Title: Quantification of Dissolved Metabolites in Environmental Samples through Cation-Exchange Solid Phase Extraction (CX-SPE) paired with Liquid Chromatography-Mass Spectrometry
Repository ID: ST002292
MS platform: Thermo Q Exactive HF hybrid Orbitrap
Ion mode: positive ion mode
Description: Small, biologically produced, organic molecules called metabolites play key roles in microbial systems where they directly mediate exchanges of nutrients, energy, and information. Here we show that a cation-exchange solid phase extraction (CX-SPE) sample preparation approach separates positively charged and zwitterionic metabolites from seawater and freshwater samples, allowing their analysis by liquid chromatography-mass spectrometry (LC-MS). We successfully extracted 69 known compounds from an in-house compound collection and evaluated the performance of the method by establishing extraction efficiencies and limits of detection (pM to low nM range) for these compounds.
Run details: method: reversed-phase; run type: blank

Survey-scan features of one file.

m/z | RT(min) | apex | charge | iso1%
136.971 | 0.63 | 2.7e5 | - | -
110.521 | 0.63 | 2.4e5 | - | -
167.999 | 0.63 | 2.0e5 | - | -
212.946 | 0.64 | 2.7e5 | - | -
225.978 | 0.64 | 1.9e5 | - | -
174.995 | 0.64 | 1.3e5 | - | -
220.935 | 0.64 | 2.6e5 | - | -
231.995 | 0.64 | 2.0e5 | - | -
152.947 | 0.64 | 1.8e5 | - | -
229.012 | 0.65 | 2.9e5 | - | -
183.945 | 0.65 | 2.5e5 | - | -
262.928 | 0.65 | 1.5e5 | - | -
260.932 | 0.65 | 1.2e5 | - | -
210.906 | 0.65 | 1.1e5 | - | -
138.907 | 0.66 | 2.5e5 | - | -
302.920 | 0.66 | 2.4e5 | - | -
300.925 | 0.66 | 2.4e5 | - | -
196.865 | 0.66 | 2.3e5 | - | -
138.969 | 0.66 | 2.1e5 | - | -
274.925 | 0.66 | 1.9e5 | - | -
198.862 | 0.66 | 1.7e5 | - | -
140.904 | 0.66 | 1.7e5 | - | -
288.875 | 0.66 | 1.5e5 | - | -
304.916 | 0.66 | 1.4e5 | - | -
194.946 | 0.66 | 1.2e5 | - | -
286.931 | 0.66 | 1.2e5 | - | -
277.822 | 0.66 | 1.1e5 | - | -
272.930 | 0.66 | 1.1e5 | - | -
238.977 | 0.66 | 2.9e5 | - | -
206.894 | 0.66 | 2.7e5 | - | -
300.771 | 0.66 | 2.5e5 | - | -
142.967 | 0.66 | 2.5e5 | - | -
244.810 | 0.66 | 2.2e5 | - | -
302.768 | 0.66 | 2.1e5 | - | -
208.891 | 0.66 | 2.0e5 | - | -
276.921 | 0.66 | 2.0e5 | - | -
256.821 | 0.66 | 1.8e5 | - | -
288.927 | 0.66 | 1.3e5 | - | -
234.933 | 0.66 | 1.3e5 | - | -
334.822 | 0.66 | 1.2e5 | - | -
360.726 | 0.66 | 1.2e5 | - | -
219.864 | 0.66 | 1.1e5 | - | -
260.890 | 0.66 | 1.0e5 | - | -
245.079 | 0.66 | 7.4e4 | - | -
290.928 | 0.66 | 7.1e4 | - | -
240.815 | 0.67 | 3.0e5 | - | -
448.626 | 0.67 | 2.5e5 | - | -
402.679 | 0.67 | 2.5e5 | - | -
378.772 | 0.67 | 2.3e5 | - | -
344.721 | 0.67 | 2.2e5 | - | -
404.677 | 0.67 | 2.2e5 | - | -
250.935 | 0.67 | 2.0e5 | - | -
346.718 | 0.67 | 1.9e5 | - | -
298.773 | 0.67 | 1.7e5 | - | -
450.624 | 0.67 | 1.5e5 | - | -
310.800 | 0.67 | 1.3e5 | - | -
222.941 | 0.67 | 1.2e5 | - | -
552.533 | 0.67 | 1.2e5 | - | -
380.770 | 0.67 | 1.1e5 | - | -
302.861 | 0.67 | 1.1e5 | - | -
186.956 | 0.67 | 1.1e5 | - | -
376.774 | 0.67 | 9.6e4 | - | -
406.767 | 0.67 | 9.0e4 | - | -
276.864 | 0.67 | 8.1e4 | - | -
193.131 | 0.67 | 7.7e4 | - | -
165.089 | 0.67 | 6.8e4 | - | -
241.999 | 0.67 | 6.2e4 | - | -
246.824 | 0.67 | 6.1e4 | - | -
300.866 | 0.67 | 5.1e4 | - | -
296.791 | 0.67 | 2.9e5 | - | -
284.764 | 0.67 | 2.7e5 | - | -
185.115 | 0.67 | 2.4e5 | - | -
492.576 | 0.67 | 2.0e5 | - | -
165.924 | 0.67 | 1.9e5 | - | -
446.629 | 0.67 | 1.8e5 | - | -
167.922 | 0.67 | 1.8e5 | - | -
494.574 | 0.67 | 1.7e5 | - | -
96.922 | 0.67 | 1.7e5 | - | -
390.668 | 0.67 | 1.6e5 | - | -
388.670 | 0.67 | 1.5e5 | - | -
140.972 | 0.67 | 1.3e5 | - | -
304.859 | 0.67 | 1.3e5 | - | -
503.092 | 0.67 | 1.2e5 | - | -
248.940 | 0.67 | 1.0e5 | - | -
550.535 | 0.67 | 1.0e5 | - | -
229.892 | 0.67 | 9.6e4 | - | -
234.056 | 0.67 | 9.3e4 | - | -
402.775 | 0.67 | 8.3e4 | - | -
151.073 | 0.67 | 8.3e4 | - | -
224.936 | 0.67 | 8.1e4 | - | -
154.025 | 0.67 | 5.7e4 | - | -
539.011 | 0.68 | 2.5e5 | - | -
328.714 | 0.68 | 2.5e5 | - | -
334.708 | 0.68 | 2.5e5 | - | -
537.013 | 0.68 | 2.1e5 | - | -
124.037 | 0.68 | 1.9e5 | - | -
434.618 | 0.68 | 1.7e5 | - | -
277.917 | 0.68 | 1.6e5 | - | -
275.919 | 0.68 | 1.5e5 | - | -
536.526 | 0.68 | 1.5e5 | - | -
432.620 | 0.68 | 1.4e5 | - | -
327.754 | 0.68 | 1.4e5 | - | -
538.524 | 0.68 | 1.3e5 | - | -
250.051 | 0.68 | 1.3e5 | - | -
269.830 | 0.68 | 1.3e5 | - | -
379.825 | 0.68 | 1.2e5 | - | -
321.772 | 0.68 | 1.2e5 | - | -
436.616 | 0.68 | 1.1e5 | - | -
509.104 | 0.68 | 1.1e5 | - | -
171.099 | 0.68 | 1.1e5 | - | -
252.046 | 0.68 | 1.1e5 | - | -
444.130 | 0.68 | 9.3e4 | - | -
323.769 | 0.68 | 8.1e4 | - | -
235.044 | 0.68 | 8.1e4 | - | -
227.894 | 0.68 | 8.1e4 | - | -
176.007 | 0.68 | 7.6e4 | - | -
280.745 | 0.68 | 6.2e4 | - | -
580.962 | 0.68 | 2.5e5 | - | -
584.958 | 0.68 | 2.3e5 | - | -
191.054 | 0.68 | 2.2e5 | - | -
480.049 | 0.68 | 2.0e5 | - | -
684.868 | 0.68 | 1.9e5 | - | -
365.106 | 0.68 | 1.6e5 | - | -
375.139 | 0.68 | 1.6e5 | - | -
640.919 | 0.68 | 1.6e5 | - | -
441.116 | 0.68 | 1.6e5 | - | -
686.866 | 0.68 | 1.5e5 | - | -
325.756 | 0.68 | 1.4e5 | - | -
434.101 | 0.68 | 1.3e5 | - | -
203.053 | 0.68 | 1.3e5 | - | -
215.038 | 0.68 | 1.3e5 | - | -
487.102 | 0.68 | 1.2e5 | - | -
213.036 | 0.68 | 1.2e5 | - | -
217.865 | 0.68 | 1.0e5 | - | -
306.838 | 0.68 | 1.0e5 | - | -
365.721 | 0.68 | 1.0e5 | - | -
495.028 | 0.68 | 9.5e4 | - | -
463.098 | 0.68 | 9.4e4 | - | -
265.811 | 0.68 | 8.6e4 | - | -
274.939 | 0.68 | 8.4e4 | - | -
565.007 | 0.68 | 8.2e4 | - | -
258.892 | 0.68 | 8.1e4 | - | -
281.824 | 0.68 | 7.5e4 | - | -
642.916 | 0.68 | 6.9e4 | - | -
541.008 | 0.68 | 6.9e4 | - | -
261.815 | 0.68 | 6.9e4 | - | -
246.944 | 0.68 | 6.6e4 | - | -
421.110 | 0.69 | 2.8e5 | - | -
478.051 | 0.69 | 2.3e5 | - | -
447.109 | 0.69 | 1.9e5 | - | -
528.168 | 0.69 | 1.7e5 | - | -
361.172 | 0.69 | 1.5e5 | - | -
401.104 | 0.69 | 1.1e5 | - | -
489.098 | 0.69 | 1.1e5 | - | -
532.993 | 0.69 | 7.0e4 | - | -
833.210 | 0.69 | 6.9e4 | - | -
418.131 | 0.69 | 6.4e4 | - | -
118.050 | 0.69 | 4.7e4 | - | -
304.840 | 0.69 | 2.1e5 | - | -
241.037 | 0.69 | 1.8e5 | - | -
576.943 | 0.69 | 1.6e5 | - | -
263.813 | 0.69 | 1.5e5 | - | -
506.186 | 0.69 | 1.5e5 | - | -
132.043 | 0.69 | 1.1e5 | - | -
302.842 | 0.69 | 1.0e5 | - | -
574.945 | 0.69 | 7.4e4 | - | -
250.047 | 0.69 | 6.9e4 | - | -
94.019 | 0.70 | 2.5e5 | - | -
94.006 | 0.70 | 2.4e5 | - | -
731.303 | 0.70 | 2.0e5 | - | -
159.907 | 0.70 | 1.7e5 | - | -
120.102 | 0.70 | 1.4e5 | - | -
381.118 | 0.70 | 9.4e4 | - | -
507.109 | 0.70 | 9.0e4 | - | -
475.110 | 0.70 | 8.7e4 | - | -
225.983 | 0.70 | 8.2e4 | - | -
276.868 | 0.70 | 7.8e4 | - | -
400.222 | 0.70 | 7.8e4 | - | -
578.941 | 0.70 | 7.5e4 | - | -
197.926 | 0.70 | 7.5e4 | - | -
92.008 | 0.70 | 7.0e4 | - | -
415.098 | 0.70 | 6.7e4 | - | -
726.347 | 0.70 | 6.0e4 | - | -
113.060 | 0.70 | 2.4e5 | - | -
473.037 | 0.70 | 2.1e5 | - | -
127.025 | 0.70 | 1.9e5 | - | -
177.918 | 0.70 | 1.8e5 | - | -
374.195 | 0.70 | 1.8e5 | - | -
118.881 | 0.70 | 1.6e5 | - | -
361.111 | 0.70 | 1.6e5 | - | -
90.092 | 0.70 | 1.5e5 | - | -
204.955 | 0.70 | 1.4e5 | - | -
571.988 | 0.70 | 1.4e5 | - | -
299.884 | 0.70 | 1.3e5 | - | -
259.930 | 0.70 | 1.1e5 | - | -
516.062 | 0.70 | 9.7e4 | - | -
484.204 | 0.70 | 9.6e4 | - | -
370.184 | 0.70 | 8.8e4 | - | -
514.064 | 0.70 | 8.7e4 | - | -
569.990 | 0.70 | 8.0e4 | - | -
360.150 | 0.70 | 7.0e4 | - | -
396.129 | 0.70 | 6.9e4 | - | -
200.011 | 0.70 | 6.2e4 | - | -
213.925 | 0.70 | 5.3e4 | - | -
491.008 | 0.70 | 5.1e4 | - | -
475.035 | 0.71 | 1.8e5 | - | -
374.137 | 0.71 | 1.8e5 | - | -
398.125 | 0.71 | 1.5e5 | - | -
447.347 | 0.71 | 1.4e5 | - | -
151.070 | 0.71 | 1.4e5 | - | -
378.119 | 0.71 | 1.3e5 | - | -
733.279 | 0.71 | 1.3e5 | - | -
206.953 | 0.71 | 1.2e5 | - | -
420.148 | 0.71 | 1.1e5 | - | -
258.858 | 0.71 | 1.1e5 | - | -
133.059 | 0.71 | 1.1e5 | - | -
255.066 | 0.71 | 1.0e5 | - | -
130.977 | 0.71 | 9.9e4 | - | -
204.966 | 0.71 | 9.1e4 | - | -
220.903 | 0.71 | 8.3e4 | - | -
753.285 | 0.71 | 8.2e4 | - | -
336.150 | 0.71 | 7.5e4 | - | -
176.103 | 0.71 | 7.2e4 | - | -
256.860 | 0.71 | 6.0e4 | - | -
260.856 | 0.71 | 5.6e4 | - | -
297.886 | 0.71 | 5.2e4 | - | -
164.128 | 0.71 | 2.3e5 | - | -
209.584 | 0.71 | 1.8e5 | - | -
179.916 | 0.71 | 1.6e5 | - | -
161.905 | 0.71 | 1.6e5 | - | -
237.584 | 0.71 | 1.6e5 | - | -
120.879 | 0.71 | 1.4e5 | - | -
225.559 | 0.71 | 1.3e5 | - | -
226.578 | 0.71 | 1.3e5 | - | -
148.097 | 0.71 | 1.1e5 | - | -
424.124 | 0.71 | 1.1e5 | - | -
96.003 | 0.71 | 1.0e5 | - | -
252.144 | 0.71 | 7.8e4 | - | -
252.004 | 0.71 | 7.0e4 | - | -
226.898 | 0.71 | 6.0e4 | - | -
108.045 | 0.72 | 2.8e5 | - | -
353.056 | 0.72 | 1.9e5 | - | -
206.064 | 0.72 | 1.4e5 | - | -
438.113 | 0.72 | 7.3e4 | - | -
103.051 | 0.72 | 5.6e4 | - | -
163.039 | 0.72 | 4.7e4 | - | -
212.054 | 0.72 | 4.6e4 | - | -
112.967 | 0.72 | 2.4e5 | - | -
119.045 | 0.72 | 2.0e5 | - | -
109.522 | 0.72 | 1.8e5 | - | -
218.907 | 0.72 | 1.7e5 | - | -
197.059 | 0.72 | 1.6e5 | - | -
136.062 | 0.72 | 1.1e5 | - | -
96.961 | 0.72 | 1.0e5 | - | -
102.533 | 0.72 | 1.0e5 | - | -
99.092 | 0.72 | 9.8e4 | - | -
233.909 | 0.72 | 7.5e4 | - | -
178.123 | 0.72 | 6.6e4 | - | -
209.201 | 0.72 | 5.7e4 | - | -
217.071 | 0.73 | 2.0e5 | - | -
110.522 | 0.73 | 1.7e5 | - | -
139.112 | 0.73 | 1.5e5 | - | -
160.987 | 0.73 | 1.4e5 | - | -
153.993 | 0.73 | 1.2e5 | - | -
113.096 | 0.73 | 1.1e5 | - | -
124.100 | 0.73 | 1.0e5 | - | -
101.071 | 0.73 | 8.8e4 | - | -
195.928 | 0.73 | 7.5e4 | - | -
123.115 | 0.73 | 6.3e4 | - | -
454.081 | 0.73 | 6.2e4 | - | -
90.508 | 0.73 | 2.8e5 | - | -
186.981 | 0.73 | 2.7e5 | - | -
188.563 | 0.73 | 2.6e5 | - | -
237.988 | 0.73 | 2.6e5 | - | -
265.983 | 0.73 | 2.5e5 | - | -
174.957 | 0.73 | 2.2e5 | - | -
133.975 | 0.73 | 2.2e5 | - | -
114.972 | 0.73 | 2.1e5 | - | -
292.376 | 0.73 | 1.9e5 | - | -
227.983 | 0.73 | 1.8e5 | - | -
214.972 | 0.73 | 1.7e5 | - | -
354.033 | 0.73 | 1.6e5 | - | -
142.996 | 0.73 | 1.4e5 | - | -
155.993 | 0.73 | 1.1e5 | - | -
303.600 | 0.73 | 1.1e5 | - | -
230.085 | 0.73 | 1.1e5 | - | -
172.977 | 0.73 | 1.0e5 | - | -
155.154 | 0.73 | 1.0e5 | - | -
266.938 | 0.73 | 1.0e5 | - | -
118.968 | 0.73 | 9.8e4 | - | -
114.965 | 0.73 | 9.0e4 | - | -
138.995 | 0.73 | 8.7e4 | - | -
261.962 | 0.73 | 8.2e4 | - | -
180.044 | 0.73 | 8.0e4 | - | -
97.515 | 0.73 | 7.5e4 | - | -
142.977 | 0.73 | 7.4e4 | - | -
190.029 | 0.73 | 7.1e4 | - | -
119.086 | 0.73 | 6.8e4 | - | -
134.118 | 0.74 | 1.8e5 | - | -
112.051 | 0.74 | 1.5e5 | - | -
225.030 | 0.74 | 1.2e5 | - | -
181.646 | 0.74 | 1.1e5 | - | -
100.040 | 0.74 | 9.3e4 | - | -
225.196 | 0.74 | 9.0e4 | - | -
208.575 | 0.74 | 8.5e4 | - | -
163.018 | 0.74 | 8.0e4 | - | -
114.966 | 0.74 | 7.3e4 | - | -
163.075 | 0.74 | 6.5e4 | - | -
216.094 | 0.74 | 2.7e5 | - | -
129.091 | 0.74 | 2.6e5 | - | -
148.039 | 0.74 | 2.0e5 | - | -
125.038 | 0.74 | 1.3e5 | - | -
174.015 | 0.74 | 1.1e5 | - | -
103.017 | 0.74 | 9.9e4 | - | -
103.095 | 0.74 | 9.6e4 | - | -
152.016 | 0.74 | 8.2e4 | - | -
186.018 | 0.74 | 7.8e4 | - | -
160.133 | 0.74 | 7.2e4 | - | -
327.051 | 0.74 | 6.1e4 | - | -
165.984 | 0.74 | 5.9e4 | - | -
151.112 | 0.75 | 8.4e4 | - | -
177.552 | 0.75 | 7.0e4 | - | -
117.103 | 0.75 | 6.1e4 | - | -
123.049 | 0.75 | 4.9e4 | - | -
151.075 | 0.75 | 4.8e4 | - | -
100.051 | 0.75 | 4.5e4 | - | -
330.059 | 0.75 | 2.8e5 | - | -
125.096 | 0.75 | 1.8e5 | - | -
171.138 | 0.75 | 1.1e5 | - | -
180.784 | 0.75 | 8.0e4 | - | -
109.076 | 0.75 | 7.8e4 | - | -
294.000 | 0.75 | 7.5e4 | - | -
149.035 | 0.75 | 7.5e4 | - | -
178.991 | 0.75 | 6.2e4 | - | -
183.989 | 0.75 | 5.7e4 | - | -
222.543 | 0.76 | 2.5e5 | - | -
200.973 | 0.76 | 1.5e5 | - | -
322.070 | 0.76 | 1.4e5 | - | -
136.039 | 0.76 | 1.3e5 | - | -
185.154 | 0.76 | 7.7e4 | - | -
149.060 | 0.76 | 5.8e4 | - | -
156.041 | 0.76 | 5.1e4 | - | -
180.380 | 0.76 | 1.9e5 | - | -
196.048 | 0.76 | 1.8e5 | - | -
169.122 | 0.76 | 1.2e5 | - | -
99.056 | 0.76 | 1.1e5 | - | -
135.081 | 0.76 | 1.0e5 | - | -
139.143 | 0.76 | 1.0e5 | - | -
195.994 | 0.76 | 9.6e4 | - | -
153.949 | 0.76 | 8.5e4 | - | -
296.981 | 0.76 | 8.2e4 | - | -
124.048 | 0.76 | 7.5e4 | - | -
162.014 | 0.76 | 5.6e4 | - | -
150.023 | 0.76 | 4.9e4 | - | -
143.107 | 0.77 | 2.3e5 | - | -
127.076 | 0.77 | 1.9e5 | - | -
157.122 | 0.77 | 1.7e5 | - | -
184.540 | 0.77 | 1.5e5 | - | -
135.066 | 0.77 | 1.3e5 | - | -
109.023 | 0.77 | 1.3e5 | - | -
115.948 | 0.77 | 1.3e5 | - | -
134.003 | 0.77 | 1.1e5 | - | -
162.045 | 0.77 | 1.1e5 | - | -
159.000 | 0.77 | 1.0e5 | - | -
272.998 | 0.77 | 9.8e4 | - | -
135.011 | 0.77 | 9.8e4 | - | -
319.054 | 0.77 | 9.4e4 | - | -
248.051 | 0.77 | 9.1e4 | - | -
259.966 | 0.77 | 8.7e4 | - | -
218.968 | 0.77 | 8.2e4 | - | -
136.018 | 0.77 | 8.0e4 | - | -
213.983 | 0.77 | 7.4e4 | - | -
371.086 | 0.77 | 7.0e4 | - | -
161.998 | 0.77 | 6.7e4 | - | -
92.523 | 0.77 | 6.5e4 | - | -
174.995 | 0.77 | 6.5e4 | - | -
151.039 | 0.77 | 5.9e4 | - | -
105.963 | 0.77 | 5.8e4 | - | -
185.024 | 0.77 | 2.8e5 | - | -
164.030 | 0.77 | 2.4e5 | - | -
163.001 | 0.77 | 1.8e5 | - | -
221.017 | 0.77 | 1.6e5 | - | -
136.994 | 0.77 | 1.5e5 | - | -
167.964 | 0.77 | 1.4e5 | - | -
169.960 | 0.77 | 1.2e5 | - | -
155.994 | 0.77 | 1.2e5 | - | -
101.116 | 0.77 | 1.1e5 | - | -
190.029 | 0.77 | 1.1e5 | - | -
168.565 | 0.77 | 1.1e5 | - | -
185.559 | 0.77 | 1.0e5 | - | -
199.181 | 0.77 | 1.0e5 | - | -
123.023 | 0.77 | 9.5e4 | - | -
189.034 | 0.77 | 9.4e4 | - | -
189.060 | 0.77 | 9.0e4 | - | -
416.216 | 0.77 | 8.9e4 | - | -
199.169 | 0.77 | 8.9e4 | - | -
140.021 | 0.77 | 8.4e4 | - | -
124.019 | 0.77 | 8.1e4 | - | -
216.054 | 0.77 | 8.1e4 | - | -
164.041 | 0.77 | 8.1e4 | - | -
